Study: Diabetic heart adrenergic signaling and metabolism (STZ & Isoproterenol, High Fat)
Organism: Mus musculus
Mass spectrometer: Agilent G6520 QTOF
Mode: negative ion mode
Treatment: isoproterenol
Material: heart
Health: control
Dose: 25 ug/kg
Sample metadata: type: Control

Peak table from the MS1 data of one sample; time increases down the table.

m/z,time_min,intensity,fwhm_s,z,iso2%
168.977,3.01,1.9e3,10,-,-
936.540,3.01,1.7e3,22,1,82
957.557,3.01,1.3e3,10,1,-
981.547,3.01,1.2e3,11,-,-
989.558,3.01,9.8e2,11,-,-
915.542,3.01,9.2e2,9,-,-
943.577,3.01,8.8e2,10,-,-
982.563,3.01,8.3e2,8,-,-
536.227,3.03,3.9e3,14,1,-
506.303,3.03,3.2e3,16,1,-
244.053,3.03,1.7e3,10,-,-
483.291,3.03,1.6e3,7,-,-
490.303,3.03,1.1e3,10,-,-
616.501,3.03,9.2e2,17,-,-
557.303,3.03,8.2e2,6,-,-
367.207,3.05,2.4e3,8,-,-
323.174,3.05,2.3e3,7,1,-
959.570,3.05,2.1e3,9,1,-
955.544,3.05,1.4e3,11,-,-
411.224,3.05,1.2e3,7,-,-
158.109,3.05,8.4e2,19,-,-
890.540,3.05,8.3e2,7,-,-
474.242,3.06,3.4e3,11,1,-
534.217,3.06,2.1e3,13,1,-
241.060,3.06,1.9e3,13,-,-
554.219,3.06,1.6e3,15,-,-
917.564,3.06,1.2e3,11,1,-
377.218,3.06,1.1e3,7,-,-
931.547,3.06,1.0e3,9,-,-
562.284,3.06,9.8e2,12,-,-
953.528,3.06,9.3e2,11,-,-
288.150,3.06,8.2e2,13,-,-
961.586,3.08,2.0e3,8,-,-
933.558,3.08,1.8e3,9,1,-
435.186,3.08,1.3e3,11,-,-
455.260,3.08,1.2e3,10,-,-
465.115,3.08,1.2e3,10,-,-
540.246,3.10,3.8e3,18,1,-
213.112,3.10,3.1e3,32,-,-
397.207,3.10,2.3e3,7,-,-
